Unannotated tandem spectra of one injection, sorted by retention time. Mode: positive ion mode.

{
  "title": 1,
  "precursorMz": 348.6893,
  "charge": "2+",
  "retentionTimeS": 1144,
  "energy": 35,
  "peakList": [[123.1754,50],[124.0751,4],[165.0652,16],[222.1664,12],[257.5549,26],[258.3203,9],[266.3586,100],[474.3109,7],[531.3478,85],[532.3464,27]]
}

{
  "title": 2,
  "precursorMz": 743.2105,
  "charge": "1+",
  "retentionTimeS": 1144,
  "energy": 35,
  "peakList": [[226.1250,6],[243.0847,10],[257.3019,13],[311.2092,6],[351.9940,9],[380.9376,4],[408.0363,14],[424.8611,8],[426.3026,3],[441.3157,6],[469.1304,10],[511.3994,5],[538.3464,40],[595.4488,19],[596.9075,3],[622.3024,9],[650.2758,7],[656.0988,10],[707.4316,8],[714.1368,3],[724.4281,100],[728.1055,7],[733.2086,4],[734.1055,12]]
}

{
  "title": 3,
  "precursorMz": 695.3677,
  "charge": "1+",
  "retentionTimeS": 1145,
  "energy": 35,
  "peakList": [[222.1365,67],[293.2335,100],[457.2819,25],[474.2883,48],[513.2137,10],[531.3312,52],[677.5376,24],[678.3874,32]]
}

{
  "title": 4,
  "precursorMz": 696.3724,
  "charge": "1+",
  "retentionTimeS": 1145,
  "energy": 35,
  "peakList": [[222.1494,85],[223.2130,36],[236.1840,6],[292.1367,3],[293.2341,100],[294.2441,69],[457.2129,21],[458.2642,24],[474.2714,31],[475.3058,43],[513.2815,8],[514.4349,19],[531.2991,24],[532.3737,58],[678.3912,33],[679.3232,67]]
}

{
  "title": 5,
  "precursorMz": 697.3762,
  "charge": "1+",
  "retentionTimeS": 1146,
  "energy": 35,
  "peakList": [[221.2642,12],[222.1528,92],[223.1378,68],[224.2312,29],[236.2421,3],[293.2326,85],[294.2240,100],[295.2286,35],[457.2577,15],[458.3127,23],[459.2634,31],[474.3865,18],[475.3339,46],[476.3074,52],[513.4251,5],[514.4885,12],[515.3904,18],[531.3462,13],[532.3184,33],[533.2994,73],[679.4985,51],[680.3740,71]]
}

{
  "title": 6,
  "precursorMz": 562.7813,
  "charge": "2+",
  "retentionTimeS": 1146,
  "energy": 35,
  "peakList": [[292.9876,16],[318.2957,16],[336.4470,28],[347.2813,18],[400.1161,27],[400.9308,34],[432.2455,35],[448.8039,16],[475.3989,100],[484.1093,37],[511.1739,14],[519.5751,27],[531.4135,49],[532.1087,26],[533.3959,84],[534.3503,61],[535.3293,15],[541.2302,33],[544.1583,68],[546.1937,15],[548.7706,88],[549.3785,54],[553.3761,62],[554.3803,15],[712.5361,21],[784.6091,16],[980.6299,22],[995.5103,17]]
}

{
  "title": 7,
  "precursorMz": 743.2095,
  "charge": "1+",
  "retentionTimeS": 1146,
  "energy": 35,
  "peakList": [[303.1742,100],[447.0903,6],[448.9819,11],[458.6640,6],[465.0751,23],[507.2301,17],[574.7031,6],[581.0198,17],[582.8831,9],[589.3362,7],[605.3068,7],[607.3489,12],[611.0872,39],[631.2185,10],[646.6688,11],[652.9343,15],[656.3244,12],[661.9155,35],[688.7680,9],[693.4564,27],[699.4484,13],[704.1319,14],[706.4492,10],[710.2592,17],[713.4946,8],[721.1275,8],[724.4244,67],[725.4088,19]]
}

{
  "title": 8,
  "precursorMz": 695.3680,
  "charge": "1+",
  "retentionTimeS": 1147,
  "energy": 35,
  "peakList": [[222.1115,65],[236.2563,5],[293.2611,100],[457.2734,30],[474.2669,43],[513.2744,13],[531.2662,47],[677.3950,21],[678.3028,44]]
}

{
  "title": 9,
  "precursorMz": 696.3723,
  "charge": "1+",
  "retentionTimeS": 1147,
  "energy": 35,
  "peakList": [[221.2503,7],[222.1746,100],[223.2154,45],[236.1564,5],[237.1615,4],[293.2375,98],[294.3399,77],[457.2659,21],[458.2629,31],[474.2879,29],[475.2886,56],[513.5388,8],[514.4381,20],[531.3779,25],[532.3384,73],[678.3692,28],[679.3475,76]]
}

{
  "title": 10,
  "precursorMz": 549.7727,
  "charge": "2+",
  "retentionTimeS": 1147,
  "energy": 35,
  "peakList": [[257.1707,15],[299.1053,18],[357.2255,42],[366.4232,42],[387.3042,24],[388.3398,26],[422.4097,15],[462.6457,16],[475.9764,17],[483.6633,18],[484.8513,34],[489.6533,18],[513.1688,43],[514.6848,17],[523.0819,21],[527.5258,41],[531.1743,100],[532.2342,23],[537.1608,29],[543.5249,32],[573.1647,24],[584.5324,16],[614.0888,17],[624.3287,100],[684.4450,18],[719.8265,19],[750.1826,17],[811.2098,16]]
}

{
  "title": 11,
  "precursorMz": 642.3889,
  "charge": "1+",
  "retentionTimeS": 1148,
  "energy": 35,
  "peakList": [[195.0908,7],[215.0637,8],[341.3903,7],[365.3098,13],[392.3992,9],[397.2784,12],[398.2184,22],[411.1805,8],[429.3418,45],[430.2304,66],[435.1454,8],[435.8151,10],[448.1098,20],[449.2479,18],[478.0642,8],[480.4793,39],[495.4907,6],[496.1175,8],[532.0716,6],[552.2166,20],[577.4234,9],[598.3198,9],[605.1760,10],[606.4356,25],[610.2366,25],[614.3290,100],[624.2487,94],[625.3267,9]]
}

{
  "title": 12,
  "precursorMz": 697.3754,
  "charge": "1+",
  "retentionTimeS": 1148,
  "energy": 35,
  "peakList": [[221.1753,7],[222.1774,64],[223.1257,48],[224.1957,20],[236.2089,5],[293.1886,62],[294.2191,100],[295.2999,35],[457.3875,10],[458.2650,20],[459.2825,26],[474.4821,15],[475.3696,40],[476.4009,47],[514.3813,9],[515.4346,15],[531.3729,15],[532.3157,32],[533.3113,66],[679.3837,28],[680.4595,77]]
}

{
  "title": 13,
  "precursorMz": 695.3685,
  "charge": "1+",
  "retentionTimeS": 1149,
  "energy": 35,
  "peakList": [[221.1768,6],[222.1129,74],[236.1775,6],[293.3106,100],[457.1917,34],[474.2747,54],[513.4094,18],[531.2554,53],[677.3460,13],[678.3220,48]]
}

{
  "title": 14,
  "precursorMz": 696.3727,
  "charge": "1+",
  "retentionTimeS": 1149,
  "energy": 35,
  "peakList": [[222.2104,89],[223.2465,34],[236.2160,7],[237.2368,5],[293.2354,100],[294.2929,76],[457.2478,15],[458.3096,35],[474.2885,28],[475.3089,54],[513.3692,11],[514.3766,24],[531.3343,26],[532.3917,70],[678.5807,41],[679.4163,66]]
}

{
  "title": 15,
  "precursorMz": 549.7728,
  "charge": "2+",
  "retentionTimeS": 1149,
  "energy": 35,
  "peakList": [[257.2137,21],[285.1918,100],[286.2094,16],[304.3117,15],[343.1070,12],[357.2152,14],[366.2896,28],[384.3143,20],[387.1205,18],[388.2227,12],[412.1829,13],[421.2448,11],[442.6183,20],[447.5749,14],[462.0629,14],[475.6749,22],[514.3889,13],[522.0107,21],[522.8652,18],[531.3277,93],[532.3508,13],[537.8383,71],[543.5602,13],[583.4377,15],[617.6340,37],[624.2379,36],[711.6009,12],[748.7070,21]]
}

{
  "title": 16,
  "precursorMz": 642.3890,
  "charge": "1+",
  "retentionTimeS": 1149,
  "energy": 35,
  "peakList": [[225.1235,5],[281.1570,18],[292.2317,6],[359.0998,4],[365.8644,6],[390.3532,5],[412.2960,10],[429.1534,20],[430.2144,66],[441.8440,10],[448.1072,23],[449.0865,25],[478.2416,5],[480.3752,20],[553.2820,6],[560.5903,11],[561.3282,6],[582.3921,16],[598.4184,6],[606.1421,20],[607.8860,7],[610.3458,18],[611.2303,4],[614.2747,41],[615.6804,8],[624.1027,100],[625.0160,9],[633.6931,5]]
}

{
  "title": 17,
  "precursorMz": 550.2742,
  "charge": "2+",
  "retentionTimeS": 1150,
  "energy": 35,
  "peakList": [[268.1948,20],[285.2403,34],[286.2316,34],[325.0589,17],[358.0214,17],[367.1525,15],[385.3364,61],[388.2969,22],[428.7971,42],[450.3697,24],[456.6065,24],[460.2558,17],[461.7875,15],[484.7206,100],[491.8165,24],[505.0872,22],[523.0350,44],[526.7354,26],[527.6412,21],[528.2595,40],[530.3458,29],[532.0586,96],[541.9070,35],[593.8275,21],[602.8118,20],[623.0069,19],[625.1947,60],[653.0754,17]]
}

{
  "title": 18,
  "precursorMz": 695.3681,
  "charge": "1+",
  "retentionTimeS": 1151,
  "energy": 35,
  "peakList": [[222.1214,67],[236.1055,5],[293.2187,100],[457.3086,31],[474.3153,45],[513.4174,18],[531.2792,50],[677.3932,17],[678.3564,42]]
}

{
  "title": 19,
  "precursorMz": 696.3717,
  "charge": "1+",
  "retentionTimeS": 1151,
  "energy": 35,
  "peakList": [[222.1783,89],[223.2281,38],[236.1887,8],[237.2425,4],[293.1540,100],[294.2037,75],[457.1846,17],[458.2355,33],[474.3581,33],[475.3726,55],[513.2921,7],[514.3813,21],[531.3033,23],[532.3066,64],[678.4993,32],[679.3721,62]]
}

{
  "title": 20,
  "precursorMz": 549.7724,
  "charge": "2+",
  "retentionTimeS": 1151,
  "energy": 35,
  "peakList": [[257.1275,8],[285.2599,100],[336.9113,8],[343.2911,10],[366.2697,38],[367.2321,24],[369.2503,8],[384.1406,41],[387.0172,10],[412.1516,9],[428.6381,8],[455.2767,14],[462.1321,15],[469.6726,15],[473.9061,10],[475.9266,22],[485.6712,13],[495.5408,9],[513.2767,13],[522.4192,10],[527.1042,11],[531.3623,77],[532.4662,14],[537.0243,18],[540.1578,9],[563.9928,9],[624.2117,18],[755.4016,10]]
}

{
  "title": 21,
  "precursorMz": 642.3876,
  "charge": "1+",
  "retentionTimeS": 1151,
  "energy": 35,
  "peakList": [[253.1129,5],[261.1893,5],[386.1927,9],[397.3083,8],[398.2505,15],[402.8900,6],[403.6641,14],[407.3301,5],[429.3318,52],[430.3639,62],[448.0901,15],[462.1962,5],[479.8196,5],[480.4772,24],[486.8992,7],[533.9329,6],[560.2823,7],[564.0828,6],[582.1281,6],[598.0274,14],[606.2487,15],[609.0803,6],[610.3309,20],[614.3779,58],[624.2488,100],[625.2941,7],[627.4593,9],[632.7861,17]]
}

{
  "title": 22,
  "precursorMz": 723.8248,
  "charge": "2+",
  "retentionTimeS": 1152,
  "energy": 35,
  "peakList": [[222.0496,20],[293.3141,41],[388.9027,20],[561.1343,25],[562.2806,24],[574.7755,20],[594.3681,37],[624.3713,22],[634.7349,32],[652.3852,29],[657.9578,43],[663.4942,82],[669.4649,31],[676.1002,35],[687.2313,22],[705.3012,56],[706.4716,100],[707.4958,41],[714.4729,52],[734.2781,28],[776.9128,21],[805.6060,33],[883.0047,30],[894.2462,49],[954.5714,30],[966.8790,38],[1055.3003,27],[1168.3434,21]]
}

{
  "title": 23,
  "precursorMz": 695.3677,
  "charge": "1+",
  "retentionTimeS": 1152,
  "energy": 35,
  "peakList": [[221.2248,7],[222.2172,75],[236.2318,4],[293.2271,100],[457.2835,30],[474.2289,43],[513.4337,15],[531.3226,49],[677.3062,16],[678.3465,42]]
}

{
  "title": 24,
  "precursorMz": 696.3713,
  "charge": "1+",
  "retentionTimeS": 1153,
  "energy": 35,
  "peakList": [[222.2020,91],[223.1767,37],[236.2487,5],[293.2728,100],[294.2797,63],[457.2870,19],[458.2491,29],[474.2531,29],[475.2874,55],[513.6046,9],[514.3944,15],[531.3081,21],[532.3146,50],[678.3546,35],[679.4100,68]]
}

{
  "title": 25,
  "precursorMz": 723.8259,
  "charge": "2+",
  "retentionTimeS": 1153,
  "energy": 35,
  "peakList": [[283.0302,21],[315.1235,27],[382.6082,21],[407.7061,21],[413.7732,43],[453.5913,32],[488.2676,25],[529.1861,23],[558.2661,23],[562.4097,64],[576.2270,21],[590.2725,72],[604.0541,29],[614.2683,41],[691.3307,31],[694.4300,55],[702.3377,65],[705.3276,100],[706.3705,75],[809.7923,35],[840.6656,30],[860.9579,43],[890.5322,24],[896.0139,38],[987.3188,23],[1066.1796,21],[1191.4701,22],[1220.8820,21]]
}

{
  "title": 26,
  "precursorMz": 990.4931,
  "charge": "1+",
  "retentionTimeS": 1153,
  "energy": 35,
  "peakList": [[606.3709,16],[666.4569,10],[750.3664,12],[768.3574,100],[810.2921,15],[828.2954,91],[912.4896,6],[930.3287,81],[972.4440,13]]
}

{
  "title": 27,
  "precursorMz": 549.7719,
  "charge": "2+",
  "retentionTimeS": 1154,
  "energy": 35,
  "peakList": [[207.1753,15],[285.1412,56],[357.3517,13],[366.2322,37],[373.7883,12],[379.0598,11],[384.3337,54],[385.2919,18],[387.0296,17],[388.3909,12],[419.6654,25],[420.2861,37],[448.6671,16],[462.4659,15],[474.7455,37],[476.0001,25],[495.3096,19],[495.9844,11],[521.9564,29],[531.1981,100],[532.4208,27],[581.4349,27],[603.7288,13],[610.4379,25],[624.3522,28],[689.4183,16],[695.7730,24],[755.2195,11]]
}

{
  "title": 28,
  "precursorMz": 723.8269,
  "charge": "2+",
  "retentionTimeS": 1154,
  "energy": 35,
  "peakList": [[293.3058,45],[399.6499,29],[400.5454,22],[529.2070,72],[558.1568,41],[559.1862,21],[561.1894,33],[567.0942,23],[577.2468,32],[580.5634,46],[587.8580,45],[643.0648,49],[663.5414,47],[666.4843,37],[693.8435,22],[696.4378,70],[705.2634,100],[706.2411,72],[713.3317,27],[816.7159,25],[834.6191,21],[866.8524,58],[888.7336,52],[918.5162,40],[981.1996,23],[1003.0042,24],[1138.5129,26],[1149.8232,38]]
}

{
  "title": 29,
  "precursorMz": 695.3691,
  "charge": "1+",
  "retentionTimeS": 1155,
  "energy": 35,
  "peakList": [[221.1721,8],[222.1785,72],[236.1816,3],[293.1883,100],[457.2377,30],[474.3548,45],[513.2360,16],[531.3389,45],[677.5779,20],[678.4804,35]]
}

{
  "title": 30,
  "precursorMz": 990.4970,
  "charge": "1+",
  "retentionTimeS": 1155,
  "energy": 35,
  "peakList": [[606.2491,10],[750.5166,4],[768.3193,100],[810.4303,7],[828.3624,74],[912.4764,5],[930.3162,59],[972.3945,7]]
}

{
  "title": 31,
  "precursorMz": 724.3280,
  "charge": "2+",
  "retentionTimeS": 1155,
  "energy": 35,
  "peakList": [[220.3842,14],[319.0175,28],[442.1878,14],[503.1371,16],[525.9213,22],[543.3182,14],[551.8831,16],[554.3117,18],[562.4798,42],[563.4033,14],[598.7502,21],[600.2704,18],[627.7858,27],[654.1505,24],[657.3436,15],[660.2873,16],[664.5969,33],[680.1818,47],[688.4094,16],[706.4282,100],[707.3348,21],[828.0601,15],[828.9000,37],[937.7212,35],[990.1887,15],[1033.0159,16],[1137.3040,15],[1281.1437,15]]
}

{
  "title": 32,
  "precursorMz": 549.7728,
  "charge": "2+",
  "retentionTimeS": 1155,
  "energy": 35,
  "peakList": [[175.0891,11],[207.1895,14],[276.0547,11],[285.1266,27],[366.3026,15],[369.1490,12],[384.5111,18],[387.0767,22],[419.0390,22],[420.0483,60],[449.2245,12],[462.4576,25],[469.2189,15],[484.6289,25],[500.4266,12],[505.1396,12],[531.1417,100],[532.8907,18],[533.7618,14],[536.6666,22],[583.2169,41],[584.4033,15],[610.4236,37],[624.3571,14],[656.9164,11],[689.3746,43],[694.5516,14],[1066.6198,15]]
}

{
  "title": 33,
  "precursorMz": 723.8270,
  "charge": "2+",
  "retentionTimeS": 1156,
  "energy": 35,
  "peakList": [[306.3372,30],[392.9727,21],[427.3623,30],[475.9672,21],[561.4542,33],[562.4472,84],[575.3167,22],[576.2579,33],[579.8672,27],[616.9646,22],[633.5383,26],[669.6366,51],[683.4216,47],[687.2392,47],[705.2116,100],[706.2930,50],[714.7093,33],[841.3205,22],[842.3979,68],[861.6827,50],[889.1887,64],[908.3464,19],[934.6650,24],[953.2991,23],[958.0068,19],[988.1360,23],[1150.2869,42],[1151.0029,40]]
}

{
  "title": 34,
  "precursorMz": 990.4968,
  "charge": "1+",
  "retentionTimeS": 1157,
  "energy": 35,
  "peakList": [[519.2687,3],[606.2885,9],[750.4576,4],[768.3594,100],[810.3431,7],[828.3096,76],[912.5126,3],[930.3402,63],[972.3865,9]]
}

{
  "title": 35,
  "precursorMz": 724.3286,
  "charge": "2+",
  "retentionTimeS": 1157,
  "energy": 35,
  "peakList": [[251.1369,29],[260.8923,19],[336.8809,20],[352.4505,22],[410.5272,16],[414.8363,24],[515.4844,20],[530.7819,29],[561.4167,31],[562.4438,42],[577.1307,21],[594.2501,18],[619.5986,20],[643.0731,35],[650.0394,56],[657.1165,64],[663.5805,25],[664.4492,47],[680.7910,24],[681.6107,33],[688.1939,23],[706.0654,100],[706.9244,15],[849.9040,18],[964.7517,15],[1190.5648,23],[1204.6606,17],[1221.5699,19]]
}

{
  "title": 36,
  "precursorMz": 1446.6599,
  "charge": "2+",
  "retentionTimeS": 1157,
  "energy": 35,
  "peakList": [[588.4269,4],[606.3442,21],[666.3956,5],[768.3837,18],[828.2248,8],[930.3693,5],[1092.6602,4],[1122.4357,4],[1152.3705,6],[1206.4028,5],[1224.4598,55],[1266.4924,10],[1284.4276,100],[1368.4844,4],[1386.4546,29],[1428.4340,5]]
}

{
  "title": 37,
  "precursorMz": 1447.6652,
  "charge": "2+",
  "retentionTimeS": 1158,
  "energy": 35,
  "peakList": [[606.3387,18],[666.4102,10],[768.3799,17],[810.3875,3],[828.2908,10],[930.3433,4],[1122.3324,4],[1206.4436,4],[1224.4681,69],[1266.4167,7],[1284.4552,100],[1285.5026,9],[1386.3525,32],[1428.5464,5]]
}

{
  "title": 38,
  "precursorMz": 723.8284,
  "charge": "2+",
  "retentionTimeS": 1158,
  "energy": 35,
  "peakList": [[293.3105,16],[297.0430,24],[399.0459,28],[445.2415,18],[487.0765,39],[512.2463,33],[524.0186,18],[543.6985,20],[561.2735,24],[562.2285,30],[591.0734,30],[596.4179,21],[604.2296,28],[605.2446,19],[648.5952,18],[656.8333,100],[686.9247,18],[691.2917,48],[693.8354,41],[705.0816,86],[706.5732,35],[809.5623,49],[848.9874,38],[939.2442,24],[961.7359,55],[1148.9861,41],[1150.5881,35],[1226.4861,17]]
}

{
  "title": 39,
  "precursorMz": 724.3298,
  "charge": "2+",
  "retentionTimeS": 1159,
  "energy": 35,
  "peakList": [[473.0353,10],[535.9749,10],[544.1910,10],[551.6476,14],[552.6307,11],[559.0286,31],[562.0941,14],[566.5908,18],[577.2111,15],[594.2358,35],[624.6911,10],[648.1658,26],[650.6567,16],[657.3166,13],[657.9575,10],[659.0972,36],[681.2275,30],[688.2424,16],[706.1467,100],[707.5331,23],[838.0013,37],[842.1810,19],[866.0696,23],[875.6768,17],[894.0950,17],[954.7205,21],[1001.9246,15],[1238.2070,12]]
}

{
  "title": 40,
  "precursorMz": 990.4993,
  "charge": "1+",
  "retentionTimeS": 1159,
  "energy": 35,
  "peakList": [[606.2615,8],[750.3644,5],[768.3695,100],[810.4248,8],[828.3169,76],[912.3112,4],[930.3872,60],[972.4211,7]]
}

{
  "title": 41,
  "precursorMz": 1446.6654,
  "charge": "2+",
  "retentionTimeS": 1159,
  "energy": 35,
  "peakList": [[588.4330,3],[606.3776,24],[666.3969,10],[750.3824,4],[768.3525,16],[810.3425,6],[828.3618,12],[930.4231,6],[990.5209,3],[1062.4054,4],[1092.5022,5],[1152.4346,4],[1206.4543,8],[1224.5161,57],[1266.4033,13],[1284.3938,100],[1368.4863,3],[1386.4921,32],[1428.5419,6]]
}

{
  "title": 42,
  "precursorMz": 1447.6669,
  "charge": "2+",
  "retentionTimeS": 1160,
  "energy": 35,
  "peakList": [[606.3499,15],[666.3229,6],[768.4575,15],[828.3475,8],[930.3378,3],[990.3604,4],[1206.3601,7],[1224.4683,55],[1225.5044,3],[1266.4664,10],[1284.4290,100],[1285.4729,6],[1386.3789,30],[1387.4536,3],[1428.4889,6]]
}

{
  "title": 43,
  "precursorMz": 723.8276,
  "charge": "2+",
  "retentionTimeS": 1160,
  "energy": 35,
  "peakList": [[394.3139,31],[447.1176,34],[519.3495,34],[562.1567,79],[594.2128,65],[604.5273,29],[605.3408,68],[608.5175,33],[612.7831,50],[634.9540,27],[641.6154,41],[643.4031,34],[648.2148,64],[649.7831,74],[663.5028,47],[669.1196,76],[699.4391,58],[701.9289,35],[705.6336,55],[706.6160,100],[755.4642,48],[757.2727,84],[798.1439,31],[881.8915,47],[885.0815,28],[922.3682,33],[1149.5068,27],[1184.6006,49]]
}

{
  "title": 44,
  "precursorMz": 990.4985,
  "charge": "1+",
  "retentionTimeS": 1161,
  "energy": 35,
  "peakList": [[606.3902,9],[750.4001,10],[768.3839,100],[810.3253,14],[828.3427,76],[912.3928,5],[930.3193,66],[972.3562,9]]
}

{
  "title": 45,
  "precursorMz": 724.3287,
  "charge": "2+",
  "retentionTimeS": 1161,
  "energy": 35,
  "peakList": [[273.4366,15],[322.1517,9],[364.1714,13],[380.0590,10],[446.2668,100],[463.0354,11],[464.9368,9],[501.2166,29],[558.3435,14],[562.3380,17],[576.9166,13],[594.1496,81],[595.2237,12],[599.3151,17],[634.7377,11],[643.6218,23],[652.4261,18],[657.9362,30],[681.4057,48],[682.1010,14],[701.4064,12],[706.1413,43],[813.2812,10],[883.3650,19],[939.4588,18],[1134.7206,16],[1182.7871,13],[1345.9170,25]]
}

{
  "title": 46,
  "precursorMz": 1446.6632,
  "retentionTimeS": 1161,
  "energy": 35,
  "peakList": [[588.2848,9],[606.4147,28],[666.4042,5],[750.5839,9],[768.3502,24],[810.3132,5],[828.4904,9],[912.4069,6],[930.4570,8],[990.4883,6],[1062.5049,7],[1122.4664,6],[1152.6531,3],[1206.5640,23],[1223.8652,4],[1224.5498,55],[1266.4758,23],[1284.4414,100],[1368.0498,4],[1368.6614,6],[1386.4919,46],[1428.4850,12]]
}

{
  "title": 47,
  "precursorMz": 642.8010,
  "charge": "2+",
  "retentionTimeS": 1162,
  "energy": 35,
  "peakList": [[194.9389,11],[371.3636,14],[398.2591,14],[429.3336,29],[430.1687,62],[431.1591,16],[432.6342,9],[442.7281,17],[448.3206,14],[449.5223,11],[456.4920,14],[498.8241,10],[499.5573,14],[513.3188,12],[582.6031,14],[598.3571,28],[606.3636,11],[610.3215,9],[614.2705,78],[615.2169,13],[624.2235,81],[625.3123,100],[669.7432,9],[741.4442,9],[778.6100,9],[879.9727,21],[898.8342,18],[899.6477,23]]
}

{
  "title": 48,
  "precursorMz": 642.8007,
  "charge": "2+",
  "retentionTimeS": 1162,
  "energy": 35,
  "peakList": [[414.4142,12],[429.4341,11],[430.3367,66],[431.4213,15],[442.8486,18],[448.1190,21],[449.1016,16],[467.2372,14],[478.3409,11],[480.4482,16],[498.6359,22],[513.1306,10],[550.7453,13],[552.4107,13],[569.9731,15],[598.1103,21],[606.3111,12],[607.2117,13],[609.3975,10],[610.3391,20],[614.3009,100],[624.2994,59],[625.3060,56],[630.0600,9],[684.8919,10],[763.0159,21],[773.7048,12],[881.8414,10]]
}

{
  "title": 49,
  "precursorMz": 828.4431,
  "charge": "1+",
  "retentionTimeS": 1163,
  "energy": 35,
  "peakList": [[606.3349,18],[666.2591,55],[750.3948,5],[768.3494,100],[810.4068,8]]
}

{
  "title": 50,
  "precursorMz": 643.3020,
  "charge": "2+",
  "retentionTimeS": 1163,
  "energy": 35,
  "peakList": [[195.2772,3],[259.1176,9],[319.1806,9],[377.3062,6],[382.5589,4],[413.2625,6],[421.4496,4],[431.4371,9],[448.0881,5],[463.2350,13],[471.2888,3],[475.4728,5],[478.2777,5],[496.4615,4],[520.1740,7],[562.1705,5],[615.2038,6],[616.3524,4],[625.2927,100],[631.5748,4],[696.3170,6],[790.5601,3],[808.1158,11],[824.5815,5],[842.4526,4],[970.0042,4],[1026.7384,4],[1220.6344,4]]
}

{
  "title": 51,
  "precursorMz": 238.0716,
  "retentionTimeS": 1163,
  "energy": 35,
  "peakList": [[192.0959,100],[219.9262,63]]
}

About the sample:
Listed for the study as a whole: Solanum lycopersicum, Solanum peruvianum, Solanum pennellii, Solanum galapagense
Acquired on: LTQ-FT (Thermo Fisher Scientific)
Run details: cultivar: LA3858; organism: Solanum peruvianum; tissue: fruit
Project: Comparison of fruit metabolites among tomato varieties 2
